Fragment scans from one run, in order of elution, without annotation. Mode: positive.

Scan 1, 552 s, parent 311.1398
279.103;82, 278.129;35, 167.102;220, 165.103;58, 161.101;37, 150.098;143, 149.097;999, 137.060;51, 131.083;65, 125.126;34,
122.105;75, 121.102;398, 111.044;169, 109.024;38, 107.049;61, 99.046;39, 97.031;90, 95.082;37, 95.051;37, 94.073;59,
93.070;716, 93.034;138, 85.029;145, 81.069;41, 81.033;141, 79.054;318, 77.037;47, 69.031;118

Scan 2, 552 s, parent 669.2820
342.141;20, 341.141;126, 329.158;23, 328.146;26, 327.147;109, 325.142;125, 323.131;43, 312.150;64, 311.148;379, 309.127;30,
293.136;99, 219.102;30, 201.092;33, 175.073;23, 167.108;194, 151.074;34, 150.102;127, 149.097;999, 147.044;33, 137.059;167,
127.047;23, 121.101;48, 93.071;25, 81.069;34

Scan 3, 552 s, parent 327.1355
167.110;112, 150.105;58, 149.098;999, 131.085;43, 127.040;47, 121.103;403, 111.044;40, 107.087;37, 107.050;39, 97.051;40,
97.029;100, 93.071;354, 93.032;72, 85.030;93, 81.074;67, 81.036;69, 79.054;134, 77.030;37, 73.035;40, 69.032;62

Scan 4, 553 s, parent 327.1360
293.137;48, 167.112;46, 150.099;109, 149.098;999, 137.064;55, 135.080;46, 131.083;44, 125.076;39, 121.103;301, 111.045;67,
109.026;43, 107.083;39, 105.068;51, 97.062;57, 97.028;86, 94.075;34, 93.072;361, 93.034;54, 91.057;53, 85.030;97,
81.070;134, 81.036;67, 79.054;113

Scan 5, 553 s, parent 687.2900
342.142;120, 341.138;285, 330.165;44, 329.159;385, 328.148;68, 327.143;411, 326.144;44, 325.140;199, 324.127;52, 323.128;130,
312.153;113, 311.146;625, 293.185;48, 293.138;123, 219.103;46, 217.097;37, 201.094;122, 187.080;32, 175.078;55, 168.110;73,
167.106;801, 151.077;55, 150.098;114, 149.097;999, 137.061;223, 127.037;93, 121.103;81, 81.073;94

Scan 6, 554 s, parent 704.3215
515.923;36, 342.378;35, 341.135;86, 330.168;106, 329.158;677, 328.151;38, 324.138;39, 312.158;184, 311.148;896, 293.137;141,
235.098;66, 168.110;137, 167.202;58, 167.107;908, 150.148;35, 150.100;195, 149.097;999, 145.047;103, 139.125;66, 137.060;70,
127.043;35, 121.098;108, 93.069;41, 81.069;236

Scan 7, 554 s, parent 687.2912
342.186;51, 342.145;33, 341.136;286, 330.158;54, 329.161;266, 328.148;59, 327.145;316, 325.145;121, 324.133;34, 323.125;114,
312.150;87, 311.150;536, 293.138;136, 205.085;28, 201.089;45, 175.073;42, 168.110;56, 167.107;447, 151.079;47, 150.097;74,
149.096;999, 145.049;28, 138.064;28, 137.061;189, 127.037;38, 121.100;48, 93.073;52, 81.070;77

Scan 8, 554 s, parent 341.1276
308.102;172, 297.112;106, 296.109;103, 293.167;100, 292.105;255, 291.098;475, 283.092;207, 280.104;143, 279.102;274, 276.084;170,
271.099;415, 270.091;114, 264.121;99, 263.107;120, 256.074;111, 239.075;152, 231.078;168, 217.088;108, 211.073;149, 189.097;113,
188.083;227, 187.076;574, 178.058;96, 177.055;303, 175.076;233, 151.075;97, 138.062;123, 137.060;999

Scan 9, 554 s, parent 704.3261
589.167;31, 341.137;63, 330.156;77, 329.156;581, 313.163;35, 312.152;74, 311.149;923, 293.136;166, 235.101;80, 205.080;37,
168.110;67, 167.108;796, 150.101;50, 149.097;999, 147.082;39, 145.054;61, 139.110;31, 137.061;59, 127.068;35, 127.035;62,
81.070;137

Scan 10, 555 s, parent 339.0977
323.115;87, 297.112;76, 296.106;149, 292.105;94, 291.104;216, 283.098;83, 279.104;178, 276.080;102, 271.097;187, 270.094;101,
263.107;131, 256.073;68, 251.104;90, 239.067;89, 231.078;85, 217.090;69, 211.075;147, 189.089;100, 188.084;70, 187.076;292,
178.057;143, 177.055;999, 175.076;87, 174.065;114, 145.027;432, 137.061;488, 117.033;68, 109.028;94

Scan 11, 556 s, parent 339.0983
311.134;78, 308.113;64, 296.096;50, 293.071;49, 292.119;44, 291.149;61, 291.100;230, 279.109;51, 271.097;112, 270.088;45,
263.106;116, 256.079;77, 239.066;101, 231.078;64, 211.076;61, 195.063;50, 189.091;72, 187.076;190, 178.063;111, 177.055;999,
145.092;42, 145.029;265, 137.059;279, 127.038;42, 109.029;48, 99.049;49, 85.030;56, 81.035;117

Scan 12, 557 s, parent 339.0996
311.119;78, 292.108;69, 291.102;242, 276.077;63, 271.107;56, 270.089;83, 260.075;59, 256.071;73, 244.115;64, 231.079;71,
187.082;119, 185.083;55, 179.069;111, 178.057;177, 177.057;999, 152.081;73, 149.062;54, 146.034;58, 145.030;403, 137.060;456,
131.044;54, 117.036;102, 109.027;60, 99.048;56, 85.030;105, 81.035;92, 71.046;83, 69.033;145

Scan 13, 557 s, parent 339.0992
323.129;58, 313.130;46, 291.104;120, 289.279;45, 271.098;149, 263.103;90, 256.076;50, 240.077;49, 239.070;67, 231.083;54,
217.090;99, 187.074;157, 178.059;76, 177.054;999, 175.102;53, 175.072;107, 149.052;90, 145.030;233, 137.059;202, 133.030;70,
101.018;60, 99.046;65, 85.030;87, 81.033;97, 69.047;48

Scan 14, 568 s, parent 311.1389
167.110;116, 152.111;43, 150.099;166, 149.096;999, 131.085;69, 127.043;56, 125.058;76, 123.085;45, 122.104;102, 121.101;267,
119.086;61, 111.084;54, 111.043;142, 109.096;43, 107.085;56, 95.087;91, 94.072;48, 93.072;482, 93.032;90, 91.052;70,
85.028;194, 83.050;65, 81.071;61, 81.034;156, 79.054;312, 69.034;86

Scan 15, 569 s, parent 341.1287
308.119;148, 297.110;93, 296.104;110, 292.110;219, 291.107;300, 279.102;191, 276.069;90, 271.093;371, 263.107;202, 259.071;94,
256.074;117, 253.079;83, 251.105;78, 248.080;171, 240.067;131, 239.073;107, 231.077;128, 219.081;92, 217.087;101, 211.070;174,
189.092;149, 188.075;100, 187.075;534, 177.066;98, 175.078;127, 151.076;102, 138.069;111, 137.058;999

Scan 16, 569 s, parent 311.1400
275.194;61, 251.127;63, 167.107;211, 150.102;119, 149.165;43, 149.096;999, 133.103;47, 127.034;49, 125.058;100, 122.101;74,
121.102;442, 111.042;175, 109.027;78, 107.083;42, 107.042;55, 97.064;59, 95.085;87, 94.074;51, 93.070;642, 93.033;85,
91.060;56, 85.029;238, 81.070;108, 81.034;101, 79.054;238, 78.043;47, 69.033;149, 65.041;42

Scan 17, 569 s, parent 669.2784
342.140;31, 341.138;127, 328.142;25, 327.143;156, 326.150;27, 325.140;82, 323.129;66, 312.151;97, 311.149;353, 293.134;73,
271.106;35, 219.103;21, 217.082;22, 205.087;28, 201.089;20, 167.106;236, 151.084;25, 150.099;135, 149.097;999, 147.047;20,
137.058;118, 121.101;39

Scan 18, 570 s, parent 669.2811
342.136;27, 341.139;145, 328.142;29, 327.142;167, 326.154;24, 325.147;99, 323.125;78, 312.155;74, 311.148;388, 309.134;32,
294.136;29, 293.135;108, 271.098;28, 219.098;42, 217.089;20, 205.087;23, 201.095;23, 187.073;36, 175.077;40, 168.106;22,
167.106;163, 150.101;87, 149.096;999, 145.051;22, 137.060;122, 127.039;20, 121.099;25, 93.070;23

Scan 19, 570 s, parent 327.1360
276.227;42, 167.106;132, 150.098;46, 149.097;999, 125.079;53, 122.107;55, 121.101;206, 111.047;77, 93.071;271, 93.032;42,
91.052;60, 85.029;50, 83.054;53, 81.070;128, 79.057;116, 69.032;59, 65.035;50

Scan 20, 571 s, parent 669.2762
342.142;34, 341.137;150, 329.156;31, 328.141;24, 327.147;194, 326.148;23, 325.145;102, 323.127;56, 313.144;23, 312.157;70,
311.146;345, 309.128;25, 293.137;108, 271.093;50, 217.088;27, 187.076;39, 175.075;26, 168.114;22, 167.105;195, 150.100;139,
149.096;999, 137.060;146, 127.051;30, 121.100;56, 93.074;24

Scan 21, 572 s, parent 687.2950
357.119;41, 342.147;102, 341.141;304, 330.167;120, 329.160;497, 328.153;86, 327.144;424, 325.144;127, 323.132;103, 312.212;59,
312.161;136, 311.146;724, 294.137;71, 293.137;162, 271.089;57, 219.145;39, 219.099;36, 201.095;54, 189.088;47, 187.074;72,
175.073;35, 167.108;595, 150.100;141, 149.096;999, 139.115;36, 137.061;175, 97.027;51, 81.069;111

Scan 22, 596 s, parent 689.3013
342.140;84, 341.137;197, 332.176;104, 331.174;534, 323.126;100, 313.160;103, 277.142;117, 236.117;110, 235.097;273, 217.081;82,
215.100;54, 205.085;338, 189.086;67, 187.137;112, 187.074;85, 179.069;58, 175.077;266, 170.130;101, 169.125;999, 153.051;62,
138.063;92, 137.061;191, 123.117;263, 93.068;92

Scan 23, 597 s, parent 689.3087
342.139;77, 341.140;130, 332.181;95, 331.289;46, 331.175;494, 325.142;47, 323.120;75, 313.157;86, 295.154;125, 277.143;72,
236.098;55, 235.098;408, 218.088;55, 217.090;55, 206.091;57, 205.089;359, 189.092;55, 187.136;98, 187.074;50, 175.074;312,
170.126;125, 169.124;999, 153.052;60, 149.093;46, 137.064;229, 127.043;65, 123.115;183, 81.070;60

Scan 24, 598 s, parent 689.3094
342.133;42, 341.138;214, 332.173;144, 331.175;696, 329.161;40, 324.129;55, 323.129;85, 313.164;83, 295.153;127, 277.142;72,
235.097;440, 217.080;42, 206.094;53, 205.086;284, 189.090;59, 187.133;118, 187.072;98, 176.097;40, 175.077;361, 170.123;89,
169.123;999, 153.066;43, 151.113;78, 149.095;40, 137.060;297, 127.035;89, 123.117;115, 81.070;53

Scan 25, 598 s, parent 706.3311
342.151;72, 341.143;170, 332.195;95, 331.175;805, 313.163;83, 295.152;162, 284.196;47, 277.138;122, 271.090;46, 236.095;132,
235.098;296, 205.085;176, 189.092;64, 187.131;99, 187.065;73, 176.087;46, 175.075;169, 170.132;111, 169.123;999, 167.118;48,
163.072;60, 151.110;48, 137.063;82, 127.037;101, 123.118;255, 121.101;106, 93.081;51, 81.071;81

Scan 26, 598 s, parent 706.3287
342.154;48, 341.285;33, 341.139;120, 339.270;42, 332.177;94, 331.176;515, 325.159;38, 313.159;81, 311.142;53, 295.157;74,
243.946;35, 236.106;49, 235.104;164, 206.080;57, 205.091;206, 187.132;108, 175.076;126, 170.127;133, 169.122;999, 167.111;34,
151.107;34, 141.127;36, 137.059;144, 127.040;111, 123.115;212, 95.086;55, 89.061;33, 81.068;81

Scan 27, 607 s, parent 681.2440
427.239;31, 396.112;28, 355.143;30, 310.105;46, 309.097;234, 292.087;43, 291.096;46, 165.057;123, 148.041;65, 147.099;47,
147.043;999, 137.070;39, 119.047;30

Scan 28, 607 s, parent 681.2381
475.855;29, 325.077;43, 310.097;29, 309.091;255, 292.122;33, 291.146;31, 291.091;67, 165.055;142, 149.178;35, 148.052;117,
147.045;999

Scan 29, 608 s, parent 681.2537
355.149;50, 339.337;66, 310.108;57, 309.097;360, 291.110;64, 165.055;167, 148.053;91, 147.045;999, 119.048;54, 97.031;58

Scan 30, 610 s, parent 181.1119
163.111;180, 145.103;236, 136.122;219, 135.116;604, 130.077;169, 123.081;84, 121.103;679, 121.064;192, 120.092;122, 120.070;79,
119.087;135, 111.043;135, 107.085;999, 107.052;73, 105.071;203, 97.065;101, 96.089;63, 95.088;264, 95.052;70, 93.070;980,
91.055;266, 83.046;71, 81.070;326, 79.056;409, 77.038;145, 69.070;181, 68.063;74, 67.055;81

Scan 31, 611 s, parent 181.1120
163.117;227, 145.100;134, 139.078;116, 136.120;98, 135.116;653, 123.083;61, 121.102;381, 121.065;122, 120.096;74, 119.088;157,
117.073;79, 109.105;63, 107.087;999, 107.050;69, 105.069;205, 97.067;85, 95.087;414, 95.053;82, 94.077;69, 93.070;918,
92.061;103, 91.054;338, 83.083;77, 81.070;181, 79.056;322, 77.039;226, 69.069;173, 67.055;76

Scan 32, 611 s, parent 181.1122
163.112;138, 153.122;71, 145.104;187, 139.078;96, 136.122;129, 135.116;560, 135.081;73, 125.062;78, 121.101;528, 121.064;229,
120.095;107, 119.087;230, 111.045;122, 108.086;95, 107.086;999, 107.049;62, 105.071;181, 97.065;126, 95.085;382, 95.050;64,
93.070;853, 91.054;423, 83.049;88, 81.071;282, 79.054;389, 69.069;153, 69.034;68, 67.053;97

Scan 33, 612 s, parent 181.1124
164.112;64, 163.113;263, 153.121;60, 145.104;187, 139.075;149, 135.118;794, 125.060;97, 123.085;69, 121.100;500, 121.063;110,
119.088;139, 117.071;76, 111.081;63, 109.066;60, 108.089;128, 107.086;999, 105.072;288, 97.064;100, 95.087;423, 94.072;85,
93.070;854, 91.055;341, 81.071;293, 80.061;81, 79.053;346, 77.040;152, 69.069;195, 67.054;107

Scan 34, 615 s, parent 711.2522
356.151;22, 355.155;26, 340.106;55, 339.106;216, 321.095;55, 195.066;24, 178.058;143, 177.055;999, 151.077;35

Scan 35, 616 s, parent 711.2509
405.792;24, 355.146;40, 339.107;191, 321.099;49, 178.057;108, 177.055;999

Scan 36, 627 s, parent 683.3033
355.152;132, 337.128;45, 327.141;94, 312.158;152, 311.146;452, 293.140;175, 219.098;80, 215.106;45, 201.099;45, 175.077;43,
167.104;260, 151.074;50, 150.099;121, 149.096;999, 147.100;45

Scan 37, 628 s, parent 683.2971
356.186;45, 356.155;39, 355.155;147, 340.171;22, 339.161;43, 337.192;32, 337.140;52, 328.159;24, 327.141;90, 325.138;40,
312.154;109, 311.150;652, 309.119;23, 294.140;24, 293.138;136, 285.113;27, 275.214;22, 233.113;28, 205.088;34, 201.097;26,
168.105;22, 167.105;182, 151.078;57, 150.101;96, 149.097;999, 137.057;85, 121.120;30, 93.070;26

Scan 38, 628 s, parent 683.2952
356.163;32, 355.153;99, 340.157;23, 339.164;35, 337.141;44, 327.145;82, 312.151;92, 311.148;528, 293.141;68, 285.114;30,
231.101;22, 219.098;22, 217.092;23, 201.090;21, 167.107;218, 151.076;53, 150.100;144, 149.096;999, 147.080;26, 137.064;40,
121.103;20

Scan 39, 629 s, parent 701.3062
371.145;31, 356.150;38, 355.152;140, 339.164;37, 337.143;49, 330.164;65, 329.158;298, 327.146;77, 325.135;49, 312.155;140,
311.150;999, 294.153;25, 293.144;109, 235.096;28, 219.104;43, 205.093;32, 201.095;33, 189.095;30, 168.111;67, 167.106;553,
151.074;41, 150.099;94, 149.096;896, 139.117;28, 137.060;60, 127.034;38, 121.102;32, 81.070;40

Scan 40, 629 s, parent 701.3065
356.161;28, 355.149;181, 339.156;48, 337.144;21, 330.162;51, 329.160;286, 327.145;47, 313.154;38, 312.148;175, 311.147;999,
293.142;165, 235.097;24, 231.105;24, 205.086;21, 201.095;23, 189.087;38, 168.110;60, 167.107;510, 165.118;24, 151.077;35,
150.101;82, 149.097;836, 139.110;26, 137.060;69, 127.036;31, 122.105;20, 121.105;27, 81.068;25

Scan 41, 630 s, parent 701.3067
371.135;26, 356.157;28, 355.155;181, 339.155;59, 337.128;39, 330.158;48, 329.161;306, 327.142;52, 312.150;181, 311.148;999,
293.135;114, 275.115;25, 249.112;54, 235.092;33, 219.100;49, 201.079;30, 189.092;27, 168.106;69, 167.108;543, 151.077;55,
150.100;63, 149.096;952, 145.050;31, 139.116;31, 137.060;48, 127.039;45, 111.044;26, 81.072;44

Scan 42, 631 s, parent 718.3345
472.389;49, 470.776;50, 356.197;52, 356.154;44, 355.168;87, 339.192;53, 337.145;49, 330.167;85, 329.160;286, 312.160;162,
311.149;891, 294.145;86, 293.149;118, 284.097;52, 249.121;109, 220.111;50, 198.981;49, 168.109;184, 167.109;635, 150.099;54,
149.096;999, 137.065;45, 127.045;79, 121.107;54

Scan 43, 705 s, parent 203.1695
175.150;58, 161.126;110, 159.114;80, 148.123;56, 147.120;179, 146.114;56, 135.117;71, 134.103;54, 133.102;525, 123.119;70,
121.103;90, 120.085;57, 119.087;303, 117.067;56, 109.104;80, 107.082;196, 106.072;141, 105.070;999, 95.087;276, 93.070;126,
91.058;183, 81.069;148, 69.068;140, 67.053;160

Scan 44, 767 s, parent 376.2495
358.297;196, 303.198;224, 302.183;999, 294.221;224, 293.190;975, 292.201;995, 209.124;835, 208.145;196

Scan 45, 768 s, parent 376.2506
373.019;76, 367.936;72, 358.240;160, 335.155;66, 304.184;66, 303.194;237, 302.185;999, 294.192;115, 293.193;609, 292.202;665,
275.176;112, 219.116;175, 218.137;62, 209.132;456, 208.141;66, 191.129;64

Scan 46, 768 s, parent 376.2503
369.839;45, 359.257;112, 358.243;151, 303.188;215, 302.185;999, 294.187;91, 293.189;853, 292.203;909, 275.181;170, 218.124;108,
210.144;51, 210.115;93, 209.133;458, 208.144;45, 84.078;46, 82.023;60

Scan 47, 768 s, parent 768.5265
395.282;30, 394.282;226, 393.437;23, 393.284;642, 378.259;22, 377.256;194, 376.259;999, 376.059;25, 303.193;25, 235.193;23,
102.970;22

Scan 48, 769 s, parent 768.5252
395.283;21, 394.284;218, 393.287;737, 378.266;26, 377.261;259, 376.259;999

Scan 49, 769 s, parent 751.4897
394.267;122, 378.237;51, 377.354;43, 377.260;242, 376.258;999

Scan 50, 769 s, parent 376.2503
358.251;144, 304.198;51, 303.189;217, 302.185;999, 294.186;120, 293.187;864, 292.200;668, 275.180;137, 218.129;107, 210.128;82,
209.129;393, 208.142;105, 126.053;55

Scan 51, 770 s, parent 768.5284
395.288;26, 394.287;226, 393.285;666, 378.263;21, 377.264;231, 376.259;999

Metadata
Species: Eremophila maculata
Mass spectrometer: micrOTOF-Q II
Sample: phylogenetic clade: h; setting: eremean; material: leaf extract
Dataset: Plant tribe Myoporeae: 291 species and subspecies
